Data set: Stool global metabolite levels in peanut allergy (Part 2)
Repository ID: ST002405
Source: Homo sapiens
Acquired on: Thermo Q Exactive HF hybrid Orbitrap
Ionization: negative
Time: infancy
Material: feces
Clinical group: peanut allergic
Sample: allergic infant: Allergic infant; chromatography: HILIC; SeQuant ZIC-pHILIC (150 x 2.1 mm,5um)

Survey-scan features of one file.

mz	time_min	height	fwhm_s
258.038	12.43	6.4e4	5
117.295	12.43	6.4e4	9
201.063	12.43	6.4e4	11
223.028	12.45	1.4e5	16
244.141	12.45	1.1e5	15
91.039	12.45	8.7e4	8
210.052	12.45	7.4e4	15
111.019	12.45	6.2e4	31
124.040	12.45	5.9e4	7
129.055	12.45	5.8e4	14
189.051	12.47	3.1e5	16
343.162	12.47	2.8e5	15
317.110	12.47	1.9e5	16
144.074	12.47	7.2e4	18
230.013	12.47	6.2e4	8
178.043	12.47	6.1e4	11
274.003	12.47	5.9e4	12
164.543	12.47	5.8e4	8
171.040	12.49	3.5e5	14
112.040	12.49	1.6e5	9
112.987	12.49	1.5e5	12
128.035	12.49	1.2e5	32
159.029	12.49	9.3e4	14
174.041	12.49	7.9e4	9
143.034	12.49	6.9e4	20
258.062	12.49	6.9e4	11
275.108	12.49	6.7e4	13
149.537	12.49	6.6e4	7
269.078	12.49	6.4e4	9
166.014	12.52	2.2e5	28
300.084	12.52	2.1e5	13
146.057	12.52	1.6e5	8
87.008	12.52	1.3e5	34
278.052	12.52	8.5e4	14
221.066	12.52	7.6e4	12
269.088	12.52	6.9e4	12
278.088	12.52	5.9e4	13
331.162	12.52	5.7e4	13
242.114	12.54	3.2e5	14
102.055	12.54	2.5e5	34
